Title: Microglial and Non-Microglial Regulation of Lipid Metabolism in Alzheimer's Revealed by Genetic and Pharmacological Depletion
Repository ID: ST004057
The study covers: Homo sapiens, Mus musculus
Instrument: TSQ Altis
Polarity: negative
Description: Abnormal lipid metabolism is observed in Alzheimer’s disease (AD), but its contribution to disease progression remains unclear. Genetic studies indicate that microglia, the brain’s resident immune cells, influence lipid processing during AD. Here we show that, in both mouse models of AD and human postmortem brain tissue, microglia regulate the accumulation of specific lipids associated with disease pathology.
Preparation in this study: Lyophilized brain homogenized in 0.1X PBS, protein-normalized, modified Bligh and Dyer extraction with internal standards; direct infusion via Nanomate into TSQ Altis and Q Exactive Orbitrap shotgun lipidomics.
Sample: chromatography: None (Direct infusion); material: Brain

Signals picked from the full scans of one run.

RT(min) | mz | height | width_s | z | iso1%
0.65 | 926.8 | 9.9e4 | 12 | - | -
0.65 | 604.7 | 9.3e4 | 33 | - | -
0.65 | 946.4 | 9.0e4 | 12 | - | -
0.65 | 924.5 | 8.8e4 | 6 | - | -
0.65 | 730.3 | 8.5e4 | 5 | - | -
0.65 | 990.6 | 8.4e4 | 10 | - | -
0.65 | 954.3 | 5.8e4 | 8 | - | -
0.67 | 737.9 | 1.4e5 | 10 | - | -
0.67 | 760.4 | 1.2e5 | 8 | - | -
0.67 | 683.1 | 1.1e5 | 6 | - | -
0.67 | 780.9 | 1.1e5 | 9 | - | -
0.67 | 660.9 | 1.0e5 | 10 | - | -
0.67 | 844.2 | 1.0e5 | 16 | - | -
0.67 | 782.1 | 9.7e4 | 17 | - | -
0.67 | 890.7 | 9.5e4 | 19 | - | -
0.67 | 658.0 | 9.4e4 | 17 | - | -
0.67 | 622.9 | 9.4e4 | 14 | - | -
0.67 | 662.8 | 8.7e4 | 4 | - | -
0.67 | 906.7 | 8.7e4 | 15 | - | -
0.67 | 815.3 | 8.1e4 | 4 | - | -
0.67 | 957.6 | 7.4e4 | 13 | - | -
0.67 | 965.7 | 6.5e4 | 7 | - | -
0.67 | 898.2 | 6.1e4 | 7 | - | -
0.68 | 808.7 | 1.3e5 | 11 | 1 | 51
0.68 | 876.3 | 1.1e5 | 8 | - | -
0.68 | 762.0 | 1.1e5 | 21 | - | -
0.68 | 845.1 | 1.1e5 | 6 | - | -
0.68 | 817.1 | 1.0e5 | 8 | - | -
0.68 | 943.3 | 1.0e5 | 14 | - | -
0.68 | 701.2 | 1.0e5 | 14 | - | -
0.68 | 705.2 | 1.0e5 | 7 | - | -
0.68 | 841.9 | 8.9e4 | 8 | - | -
0.68 | 712.5 | 8.6e4 | 7 | - | -
0.68 | 759.8 | 8.4e4 | 17 | - | -
0.68 | 870.0 | 7.9e4 | 18 | - | -
0.68 | 990.1 | 7.9e4 | 14 | - | -
0.68 | 646.5 | 7.8e4 | 14 | - | -
0.68 | 958.5 | 7.8e4 | 6 | - | -
0.68 | 932.7 | 7.4e4 | 17 | - | -
0.68 | 939.7 | 7.3e4 | 11 | - | -
